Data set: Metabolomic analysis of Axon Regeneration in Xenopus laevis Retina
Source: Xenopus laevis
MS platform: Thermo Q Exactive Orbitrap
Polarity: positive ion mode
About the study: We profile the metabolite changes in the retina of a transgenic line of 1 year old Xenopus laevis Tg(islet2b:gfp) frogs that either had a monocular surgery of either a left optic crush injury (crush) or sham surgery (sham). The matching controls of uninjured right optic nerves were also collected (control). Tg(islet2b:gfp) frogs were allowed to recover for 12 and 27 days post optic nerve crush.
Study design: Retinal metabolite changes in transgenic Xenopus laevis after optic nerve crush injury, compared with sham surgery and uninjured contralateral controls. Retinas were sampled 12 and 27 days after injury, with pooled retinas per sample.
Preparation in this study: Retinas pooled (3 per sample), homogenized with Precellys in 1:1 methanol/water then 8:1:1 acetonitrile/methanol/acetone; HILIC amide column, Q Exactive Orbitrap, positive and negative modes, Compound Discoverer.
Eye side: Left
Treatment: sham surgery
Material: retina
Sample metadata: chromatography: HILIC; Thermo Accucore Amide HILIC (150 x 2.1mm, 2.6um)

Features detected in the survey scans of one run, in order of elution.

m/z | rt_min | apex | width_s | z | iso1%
87.1001 | 3.22 | 6.8e5 | 4 | - | -
326.3769 | 3.22 | 6.8e5 | 4 | - | -
318.2780 | 3.22 | 6.8e5 | 4 | 1 | 29
388.2527 | 3.22 | 6.6e5 | 4 | 1 | 18
205.0788 | 3.22 | 6.4e5 | 5 | - | -
316.2108 | 3.22 | 6.3e5 | 6 | 1 | 19
118.1226 | 3.22 | 6.3e5 | 4 | - | -
217.1040 | 3.22 | 6.1e5 | 4 | - | -
348.3248 | 3.22 | 6.0e5 | 4 | 1 | 21
620.4347 | 3.22 | 5.9e5 | 4 | 1 | 26
576.4086 | 3.22 | 5.5e5 | 4 | 1 | 30
312.2885 | 3.22 | 5.5e5 | 4 | - | -
153.1382 | 3.22 | 5.4e5 | 4 | - | -
132.1016 | 3.22 | 5.4e5 | 5 | - | -
258.2783 | 3.22 | 5.2e5 | 4 | 1 | 15
261.1300 | 3.22 | 5.2e5 | 4 | - | -
273.1663 | 3.22 | 5.2e5 | 4 | - | -
305.1559 | 3.22 | 5.0e5 | 6 | - | -
432.2789 | 3.22 | 4.9e5 | 4 | - | -
270.2783 | 3.22 | 4.9e5 | 4 | - | -
532.3826 | 3.22 | 4.9e5 | 4 | 1 | 34
352.1812 | 3.22 | 4.8e5 | 6 | 1 | 37
208.1690 | 3.22 | 4.8e5 | 4 | - | -
203.1749 | 3.22 | 4.7e5 | 4 | - | -
296.2937 | 3.22 | 4.6e5 | 4 | - | -
199.1799 | 3.22 | 4.5e5 | 3 | - | -
184.1116 | 3.22 | 4.4e5 | 4 | - | -
111.0917 | 3.22 | 4.2e5 | 4 | - | -
69.0453 | 3.22 | 4.2e5 | 6 | - | -
368.3510 | 3.22 | 4.1e5 | 5 | - | -
316.3199 | 3.22 | 4.0e5 | 4 | - | -
242.2834 | 3.22 | 3.9e5 | 4 | - | -
155.1174 | 3.22 | 3.9e5 | 4 | - | -
476.3050 | 3.22 | 3.9e5 | 6 | 1 | 28
155.1441 | 3.22 | 3.9e5 | 5 | - | -
664.4607 | 3.22 | 3.7e5 | 4 | 1 | 42
156.1572 | 3.22 | 3.7e5 | 4 | - | -
368.4238 | 3.22 | 3.6e5 | 4 | - | -
241.1691 | 3.22 | 3.5e5 | 4 | - | -
277.1131 | 3.22 | 3.5e5 | 4 | - | -
220.2053 | 3.22 | 3.5e5 | 4 | - | -
164.1430 | 3.22 | 3.5e5 | 4 | - | -
150.1273 | 3.22 | 3.4e5 | 4 | - | -
165.1382 | 3.22 | 3.3e5 | 4 | - | -
520.3310 | 3.22 | 3.3e5 | 6 | 1 | 27
178.1585 | 3.22 | 3.3e5 | 4 | - | -
228.1376 | 3.22 | 3.3e5 | 4 | - | -
272.2574 | 3.22 | 3.3e5 | 4 | - | -
708.4869 | 3.22 | 3.3e5 | 4 | 1 | 34
488.3564 | 3.22 | 3.2e5 | 4 | 1 | 31
119.1178 | 3.22 | 3.2e5 | 5 | - | -
183.1851 | 3.22 | 3.2e5 | 4 | - | -
124.0868 | 3.22 | 3.2e5 | 6 | - | -
203.1537 | 3.22 | 3.2e5 | 4 | - | -
181.1693 | 3.22 | 3.2e5 | 4 | - | -
236.1499 | 3.22 | 3.1e5 | 7 | - | -
268.2109 | 3.22 | 3.1e5 | 4 | - | -
179.1538 | 3.22 | 3.1e5 | 5 | - | -
195.1222 | 3.22 | 3.1e5 | 4 | - | -
190.0857 | 3.22 | 3.1e5 | 4 | - | -
226.1583 | 3.22 | 3.0e5 | 5 | - | -
242.1531 | 3.22 | 3.0e5 | 4 | - | -
106.0652 | 3.22 | 3.0e5 | 7 | - | -
268.1687 | 3.22 | 3.0e5 | 4 | - | -
610.3696 | 3.22 | 3.0e5 | 4 | - | -
374.3404 | 3.22 | 3.0e5 | 5 | - | -
218.1896 | 3.22 | 3.0e5 | 6 | - | -
230.2471 | 3.22 | 3.0e5 | 4 | - | -
366.2909 | 3.22 | 2.9e5 | 4 | - | -
566.3434 | 3.22 | 2.9e5 | 4 | - | -
188.1639 | 3.22 | 2.8e5 | 5 | - | -
393.2080 | 3.22 | 2.8e5 | 9 | - | -
97.0763 | 3.22 | 2.8e5 | 6 | - | -
127.1228 | 3.22 | 2.7e5 | 4 | - | -
116.1069 | 3.22 | 2.7e5 | 4 | - | -
185.1643 | 3.22 | 2.7e5 | 4 | - | -
176.1429 | 3.22 | 2.7e5 | 4 | - | -
270.3145 | 3.22 | 2.7e5 | 4 | - | -
170.1549 | 3.22 | 2.7e5 | 5 | - | -
208.1174 | 3.22 | 2.7e5 | 4 | - | -
244.2263 | 3.22 | 2.6e5 | 4 | - | -
312.3614 | 3.22 | 2.6e5 | 4 | - | -
340.3199 | 3.22 | 2.5e5 | 7 | - | -
180.0584 | 3.22 | 2.5e5 | 4 | - | -
160.1328 | 3.22 | 2.5e5 | 7 | - | -
190.1585 | 3.22 | 2.5e5 | 5 | - | -
286.3094 | 3.22 | 2.5e5 | 6 | - | -
338.2596 | 3.22 | 2.4e5 | 4 | - | -
275.1380 | 3.22 | 2.3e5 | 4 | - | -
334.2859 | 3.22 | 2.3e5 | 4 | - | -
654.3955 | 3.22 | 2.2e5 | 5 | - | -
133.0757 | 3.22 | 2.2e5 | 4 | - | -
198.1595 | 3.22 | 2.2e5 | 5 | - | -
599.3879 | 3.22 | 2.2e5 | 6 | - | -
882.5922 | 3.22 | 2.1e5 | 6 | - | -
195.1850 | 3.22 | 2.1e5 | 5 | - | -
272.2937 | 3.22 | 2.1e5 | 4 | - | -
288.2886 | 3.22 | 2.1e5 | 4 | - | -
444.3304 | 3.22 | 2.1e5 | 4 | - | -
564.3571 | 3.22 | 2.0e5 | 3 | - | -
213.1379 | 3.22 | 2.0e5 | 4 | - | -
101.1075 | 3.22 | 2.0e5 | 4 | - | -
158.1535 | 3.22 | 2.0e5 | 4 | - | -
197.1642 | 3.22 | 2.0e5 | 4 | - | -
257.1639 | 3.22 | 2.0e5 | 4 | - | -
211.1798 | 3.22 | 2.0e5 | 5 | - | -
337.1452 | 3.22 | 2.0e5 | 5 | - | -
522.3177 | 3.22 | 1.9e5 | 4 | - | -
240.1375 | 3.22 | 1.9e5 | 6 | - | -
254.1531 | 3.22 | 1.9e5 | 5 | - | -
222.1845 | 3.22 | 1.9e5 | 5 | - | -
71.0820 | 3.22 | 1.9e5 | 4 | - | -
219.1485 | 3.22 | 1.9e5 | 5 | - | -
192.1742 | 3.22 | 1.8e5 | 4 | - | -
159.0273 | 3.22 | 1.8e5 | 5 | - | -
183.1065 | 3.22 | 1.8e5 | 5 | - | -
204.1741 | 3.22 | 1.8e5 | 5 | - | -
245.1640 | 3.22 | 1.8e5 | 4 | - | -
193.1694 | 3.22 | 1.8e5 | 6 | - | -
286.2730 | 3.22 | 1.7e5 | 5 | - | -
206.1897 | 3.22 | 1.7e5 | 4 | - | -
212.2002 | 3.22 | 1.7e5 | 6 | - | -
205.1693 | 3.22 | 1.7e5 | 5 | - | -
242.1167 | 3.22 | 1.6e5 | 3 | - | -
388.3923 | 3.22 | 1.6e5 | 6 | - | -
608.3831 | 3.22 | 1.6e5 | 7 | - | -
826.5340 | 3.22 | 1.6e5 | 4 | - | -
236.2001 | 3.22 | 1.6e5 | 7 | - | -
698.4215 | 3.22 | 1.5e5 | 4 | - | -
247.1434 | 3.22 | 1.5e5 | 5 | - | -
229.1692 | 3.22 | 1.5e5 | 6 | - | -
163.1225 | 3.22 | 1.5e5 | 4 | - | -
200.2368 | 3.22 | 1.5e5 | 5 | - | -
175.0011 | 3.22 | 1.5e5 | 5 | - | -
183.1487 | 3.22 | 1.4e5 | 4 | - | -
215.1247 | 3.22 | 1.4e5 | 5 | - | -
734.5559 | 3.27 | 1.9e5 | 8 | - | -
100.0870 | 3.34 | 2.3e5 | 3 | - | -
102.0551 | 3.36 | 1.6e6 | 4 | - | -
304.2988 | 3.38 | 1.8e6 | 4 | - | -
780.5514 | 3.38 | 1.8e6 | 4 | 1 | 50
734.5687 | 3.38 | 1.6e6 | 10 | 1 | 66
730.5356 | 3.38 | 1.6e6 | 8 | 1 | 37
155.1538 | 3.38 | 1.5e6 | 4 | - | -
200.1654 | 3.38 | 1.5e6 | 4 | 1 | 6
300.3250 | 3.38 | 1.5e6 | 4 | 1 | 21
114.0661 | 3.38 | 1.3e6 | 8 | 1 | 7
746.6032 | 3.38 | 1.3e6 | 8 | 1 | 42
782.5677 | 3.38 | 1.1e6 | 5 | 1 | 50
166.0718 | 3.38 | 1.0e6 | 4 | 1 | 10
154.0718 | 3.38 | 1.0e6 | 10 | - | -
195.1486 | 3.38 | 9.9e5 | 10 | 1 | 20
105.0424 | 3.38 | 9.1e5 | 18 | - | -
854.5670 | 3.38 | 8.2e5 | 6 | 1 | 47
214.1809 | 3.38 | 8.0e5 | 4 | - | -
706.5359 | 3.38 | 7.5e5 | 9 | 1 | 53
271.2734 | 3.38 | 7.5e5 | 4 | 1 | 18
178.0718 | 3.38 | 7.1e5 | 8 | - | -
852.5509 | 3.38 | 6.8e5 | 4 | 1 | 46
836.5195 | 3.38 | 6.6e5 | 9 | 1 | 57
299.3046 | 3.38 | 6.2e5 | 10 | 1 | 20
830.5670 | 3.38 | 5.5e5 | 6 | 1 | 48
360.3610 | 3.38 | 5.5e5 | 4 | - | -
718.5723 | 3.38 | 5.4e5 | 5 | 1 | 35
314.3041 | 3.38 | 5.4e5 | 9 | - | -
784.5835 | 3.38 | 5.4e5 | 4 | 1 | 37
786.5985 | 3.38 | 5.3e5 | 12 | 1 | 59
209.1642 | 3.38 | 5.1e5 | 5 | - | -
778.5356 | 3.38 | 5.0e5 | 6 | 1 | 54
167.1538 | 3.38 | 4.9e5 | 4 | - | -
318.2910 | 3.38 | 4.8e5 | 5 | - | -
139.1225 | 3.38 | 4.6e5 | 15 | - | -
313.3201 | 3.38 | 4.6e5 | 4 | 1 | 27
89.6175 | 3.38 | 4.3e5 | 5 | - | -
299.3127 | 3.38 | 4.3e5 | 4 | - | -
205.0788 | 3.38 | 4.3e5 | 9 | - | -
84.5082 | 3.38 | 4.2e5 | 8 | - | -
81.3937 | 3.38 | 4.1e5 | 8 | - | -
136.1117 | 3.38 | 4.1e5 | 14 | - | -
792.5878 | 3.38 | 4.1e5 | 7 | 1 | 55
233.2005 | 3.38 | 4.0e5 | 5 | - | -
146.1171 | 3.38 | 4.0e5 | 12 | - | -
115.1229 | 3.38 | 3.9e5 | 13 | - | -
228.2679 | 3.38 | 3.9e5 | 4 | - | -
756.5512 | 3.38 | 3.8e5 | 8 | 1 | 36
205.1329 | 3.38 | 3.6e5 | 8 | - | -
388.2527 | 3.38 | 3.6e5 | 4 | - | -
856.5829 | 3.38 | 3.5e5 | 6 | 1 | 64
838.5359 | 3.38 | 3.5e5 | 9 | 1 | 59
182.1898 | 3.38 | 3.5e5 | 5 | - | -
191.1537 | 3.38 | 3.4e5 | 4 | - | -
251.1844 | 3.38 | 3.4e5 | 14 | - | -
337.2394 | 3.38 | 3.4e5 | 4 | - | -
906.5978 | 3.38 | 3.3e5 | 5 | 1 | 68
818.6031 | 3.38 | 3.3e5 | 6 | 1 | 77
316.2107 | 3.38 | 3.1e5 | 4 | - | -
300.2006 | 3.38 | 3.0e5 | 8 | - | -
69.0452 | 3.38 | 2.9e5 | 10 | - | -
198.0971 | 3.38 | 2.9e5 | 9 | - | -
212.1427 | 3.38 | 2.8e5 | 7 | - | -
189.1380 | 3.38 | 2.6e5 | 7 | - | -
316.3200 | 3.38 | 2.6e5 | 5 | - | -
620.4347 | 3.38 | 2.5e5 | 15 | - | -
378.1968 | 3.38 | 2.5e5 | 9 | - | -
346.3093 | 3.38 | 2.5e5 | 8 | - | -
792.5518 | 3.38 | 2.4e5 | 5 | - | -
92.7320 | 3.38 | 2.3e5 | 8 | - | -
828.5502 | 3.38 | 2.3e5 | 6 | 1 | 53
127.1227 | 3.38 | 2.2e5 | 24 | - | -
790.5715 | 3.38 | 2.2e5 | 12 | - | -
169.1695 | 3.38 | 2.1e5 | 5 | - | -
664.4606 | 3.38 | 2.1e5 | 14 | - | -
746.5669 | 3.38 | 2.0e5 | 12 | - | -
227.1536 | 3.38 | 2.0e5 | 6 | - | -
199.1799 | 3.38 | 2.0e5 | 12 | - | -
227.1205 | 3.38 | 2.0e5 | 8 | - | -
133.0757 | 3.38 | 1.9e5 | 24 | - | -
89.7290 | 3.38 | 1.9e5 | 9 | - | -
256.2626 | 3.38 | 1.8e5 | 9 | - | -
716.5563 | 3.38 | 1.8e5 | 9 | - | -
97.6173 | 3.38 | 1.8e5 | 9 | - | -
208.1690 | 3.38 | 1.7e5 | 6 | - | -
346.2212 | 3.38 | 1.7e5 | 7 | - | -
184.1691 | 3.38 | 1.5e5 | 15 | - | -
230.2471 | 3.38 | 1.5e5 | 8 | - | -
89.3935 | 3.38 | 1.5e5 | 5 | - | -
764.5201 | 3.38 | 1.5e5 | 9 | - | -
610.3697 | 3.38 | 1.4e5 | 3 | - | -
105.1104 | 3.38 | 1.4e5 | 10 | - | -
100.0870 | 3.40 | 1.2e6 | 34 | - | -
125.1071 | 3.40 | 7.2e5 | 9 | - | -
339.1998 | 3.40 | 4.7e5 | 9 | - | -
202.1794 | 3.40 | 4.3e5 | 14 | - | -
704.5199 | 3.40 | 4.0e5 | 8 | 1 | 44
788.6146 | 3.40 | 3.4e5 | 10 | 1 | 65
352.1812 | 3.40 | 3.1e5 | 9 | - | -
195.1221 | 3.40 | 3.0e5 | 94 | - | -
576.4086 | 3.40 | 2.8e5 | 15 | - | -
532.3825 | 3.40 | 2.7e5 | 14 | 1 | 33
308.2420 | 3.40 | 2.6e5 | 19 | - | -
476.3049 | 3.40 | 2.2e5 | 14 | - | -
236.1498 | 3.40 | 2.2e5 | 8 | - | -
240.1798 | 3.40 | 2.1e5 | 13 | - | -
193.1330 | 3.40 | 2.0e5 | 16 | - | -
270.1843 | 3.40 | 2.0e5 | 6 | - | -
81.5052 | 3.40 | 1.9e5 | 12 | - | -
144.9817 | 3.40 | 1.8e5 | 6 | - | -
286.3094 | 3.40 | 1.8e5 | 6 | - | -
343.2944 | 3.40 | 1.8e5 | 14 | - | -
84.6196 | 3.40 | 1.8e5 | 7 | - | -
204.1953 | 3.40 | 1.7e5 | 6 | - | -
420.3304 | 3.40 | 1.7e5 | 15 | - | -
754.5349 | 3.40 | 1.7e5 | 9 | 1 | 66
744.5876 | 3.40 | 1.7e5 | 14 | 1 | 72
263.0882 | 3.40 | 1.6e5 | 7 | - | -
820.5827 | 3.40 | 1.6e5 | 9 | - | -
488.3565 | 3.40 | 1.6e5 | 19 | - | -
802.5356 | 3.40 | 1.5e5 | 6 | - | -
312.2886 | 3.40 | 1.5e5 | 9 | - | -
744.5511 | 3.40 | 1.4e5 | 6 | - | -
752.5144 | 3.40 | 1.4e5 | 6 | - | -
444.3306 | 3.40 | 1.4e5 | 8 | - | -
184.1439 | 3.40 | 1.4e5 | 7 | - | -
122.0810 | 3.41 | 2.9e5 | 34 | - | -
87.7031 | 3.41 | 1.8e5 | 14 | - | -
84.0578 | 3.45 | 8.0e5 | 9 | - | -
71.0245 | 3.45 | 6.9e5 | 83 | - | -
155.1174 | 3.45 | 2.6e5 | 27 | - | -
432.2788 | 3.45 | 2.5e5 | 14 | - | -
272.2574 | 3.45 | 2.1e5 | 15 | - | -
171.1487 | 3.47 | 1.8e5 | 9 | - | -
259.1432 | 3.47 | 1.6e5 | 12 | - | -
184.0717 | 3.48 | 2.2e5 | 6 | - | -
88.0953 | 3.48 | 1.6e5 | 48 | - | -
124.0822 | 3.50 | 3.5e5 | 84 | - | -
526.2744 | 3.50 | 2.6e5 | 13 | - | -
548.2725 | 3.50 | 1.4e5 | 32 | - | -
708.4867 | 3.50 | 1.4e5 | 15 | - | -
210.1481 | 3.54 | 1.6e6 | 15 | 1 | 14
96.0639 | 3.54 | 6.9e5 | 36 | - | -
426.3559 | 3.54 | 6.0e5 | 6 | 1 | 19
448.3404 | 3.54 | 3.2e5 | 5 | - | -
170.1282 | 3.54 | 3.2e5 | 6 | - | -
882.5223 | 3.54 | 2.6e5 | 17 | 1 | 45
181.1329 | 3.54 | 2.6e5 | 14 | - | -
153.1382 | 3.54 | 2.4e5 | 16 | - | -
428.3719 | 3.54 | 1.8e5 | 12 | - | -
183.1486 | 3.54 | 1.8e5 | 5 | - | -
263.1381 | 3.54 | 1.7e5 | 6 | - | -
127.0863 | 3.54 | 1.5e5 | 19 | - | -
529.3099 | 3.55 | 3.3e5 | 22 | - | -
139.0691 | 3.55 | 1.4e5 | 13 | - | -
126.1274 | 3.57 | 1.4e5 | 28 | - | -
136.0501 | 3.59 | 3.8e5 | 93 | - | -
524.2751 | 3.59 | 1.4e5 | 26 | - | -
880.5088 | 3.61 | 8.1e5 | 27 | 1 | 57
72.0812 | 3.61 | 5.6e5 | 27 | - | -
454.2909 | 3.61 | 2.7e5 | 13 | - | -
530.3220 | 3.61 | 1.4e5 | 17 | - | -
528.3066 | 3.62 | 1.0e6 | 14 | - | -
503.2941 | 3.62 | 9.6e5 | 17 | 1 | 15
480.3066 | 3.62 | 7.5e5 | 13 | 1 | 26
184.0726 | 3.62 | 6.2e5 | 8 | - | -
171.1486 | 3.62 | 2.5e5 | 31 | - | -
908.5395 | 3.62 | 1.8e5 | 19 | - | -
67.0296 | 3.62 | 1.5e5 | 81 | - | -
526.3114 | 3.64 | 3.2e5 | 14 | - | -
504.3065 | 3.64 | 2.8e5 | 18 | - | -
478.2910 | 3.64 | 2.7e5 | 18 | - | -
317.1483 | 3.64 | 1.6e5 | 9 | - | -
490.1899 | 3.64 | 1.4e5 | 23 | - | -
102.0550 | 3.66 | 2.0e6 | 14 | - | -
452.2754 | 3.66 | 1.8e5 | 26 | - | -
83.0529 | 3.66 | 1.6e5 | 12 | - | -
989.6517 | 3.68 | 2.5e5 | 25 | - | -
568.3138 | 3.73 | 4.7e5 | 12 | - | -
497.3324 | 3.73 | 1.4e5 | 6 | - | -
83.0684 | 3.75 | 1.8e5 | 18 | - | -
102.0914 | 3.78 | 1.7e6 | 15 | - | -
91.1134 | 3.78 | 4.4e5 | 15 | - | -
550.3279 | 3.78 | 1.8e5 | 20 | - | -
102.0550 | 3.80 | 2.1e6 | 10 | - | -
546.3533 | 3.80 | 2.0e6 | 20 | 1 | 32
184.0726 | 3.80 | 1.6e6 | 15 | - | -
524.3692 | 3.80 | 1.0e6 | 24 | 1 | 30
508.3378 | 3.80 | 8.9e5 | 20 | 1 | 31
518.3222 | 3.80 | 7.9e5 | 22 | 1 | 27
210.1480 | 3.80 | 4.3e5 | 13 | - | -
142.0826 | 3.80 | 3.4e5 | 19 | - | -
548.3689 | 3.80 | 3.4e5 | 30 | - | -
482.3222 | 3.80 | 3.3e5 | 25 | - | -
703.5721 | 3.80 | 3.3e5 | 27 | 1 | 49
572.3689 | 3.80 | 2.7e5 | 22 | 1 | 51
169.1329 | 3.80 | 2.2e5 | 49 | - | -
502.2543 | 3.80 | 1.9e5 | 12 | - | -
550.3844 | 3.80 | 1.8e5 | 15 | - | -
462.2232 | 3.80 | 1.8e5 | 12 | - | -
590.3193 | 3.80 | 1.7e5 | 31 | - | -
510.3534 | 3.80 | 1.5e5 | 22 | - | -
87.7090 | 3.80 | 1.4e5 | 10 | - | -
103.1311 | 3.82 | 9.4e5 | 9 | - | -
144.1378 | 3.82 | 3.4e5 | 29 | - | -
566.3219 | 3.82 | 2.1e5 | 8 | - | -
837.5226 | 3.82 | 1.6e5 | 8 | - | -
551.3285 | 3.82 | 1.5e5 | 10 | - | -
124.0867 | 3.82 | 1.4e5 | 3 | - | -
91.1134 | 3.85 | 3.6e5 | 8 | - | -
422.1921 | 3.85 | 1.9e5 | 7 | - | -
83.0690 | 3.85 | 1.8e5 | 5 | - | -
72.0812 | 3.87 | 3.8e5 | 10 | - | -
158.1534 | 3.90 | 1.0e6 | 20 | - | -
468.3066 | 3.90 | 8.1e5 | 24 | - | -
84.0577 | 3.90 | 7.8e5 | 14 | - | -
492.3064 | 3.90 | 6.0e5 | 17 | 1 | 25
94.0653 | 3.90 | 5.7e5 | 23 | - | -
193.0826 | 3.90 | 3.9e5 | 14 | - | -
544.3287 | 3.90 | 3.7e5 | 22 | - | -
516.3062 | 3.90 | 2.1e5 | 21 | - | -
584.3324 | 3.90 | 1.5e5 | 23 | - | -
153.0595 | 3.97 | 5.4e5 | 23 | - | -
186.1482 | 3.97 | 4.4e5 | 22 | - | -
197.1138 | 3.97 | 3.0e5 | 19 | - | -
146.1170 | 3.97 | 2.8e5 | 7 | - | -
156.1378 | 3.97 | 1.9e5 | 47 | - | -
170.1533 | 3.97 | 1.6e5 | 49 | - | -
305.3020 | 3.97 | 1.5e5 | 8 | - | -
100.0870 | 4.01 | 8.8e5 | 7 | - | -
72.0812 | 4.01 | 2.4e5 | 4 | - | -
103.1316 | 4.02 | 8.3e5 | 8 | - | -
96.0639 | 4.02 | 6.4e5 | 44 | - | -
79.0295 | 4.02 | 1.9e5 | 79 | - | -
80.0499 | 4.04 | 2.9e5 | 49 | - | -
83.0563 | 4.08 | 2.5e5 | 5 | - | -
83.0586 | 4.08 | 2.3e5 | 5 | - | -
84.0577 | 4.09 | 8.3e5 | 10 | - | -
143.1174 | 4.09 | 2.0e5 | 73 | - | -
85.0763 | 4.09 | 1.7e5 | 25 | - | -
77.0713 | 4.09 | 1.4e5 | 88 | - | -
626.3904 | 4.11 | 2.1e6 | 13 | 1 | 34
111.0916 | 4.11 | 1.1e6 | 44 | - | -
295.1277 | 4.11 | 1.1e6 | 19 | - | -
246.2054 | 4.11 | 8.6e5 | 15 | 1 | 11
580.4062 | 4.11 | 7.4e5 | 15 | 1 | 30
554.3908 | 4.11 | 6.1e5 | 6 | 1 | 30
269.0869 | 4.11 | 5.5e5 | 21 | 1 | 16
552.3749 | 4.11 | 5.1e5 | 7 | 1 | 26
184.0726 | 4.11 | 4.8e5 | 10 | - | -
141.1017 | 4.11 | 3.8e5 | 36 | - | -
210.1090 | 4.11 | 3.7e5 | 15 | - | -
130.1223 | 4.11 | 3.5e5 | 32 | - | -
167.1173 | 4.11 | 3.5e5 | 14 | - | -
153.1017 | 4.11 | 3.0e5 | 34 | - | -
139.1225 | 4.11 | 2.8e5 | 51 | - | -
182.1282 | 4.11 | 2.4e5 | 41 | - | -
127.1227 | 4.11 | 2.1e5 | 40 | - | -
600.3749 | 4.11 | 2.0e5 | 10 | - | -
99.0918 | 4.11 | 1.8e5 | 13 | - | -
333.3331 | 4.11 | 1.8e5 | 4 | - | -
602.3905 | 4.11 | 1.7e5 | 8 | - | -
160.1326 | 4.11 | 1.6e5 | 28 | - | -
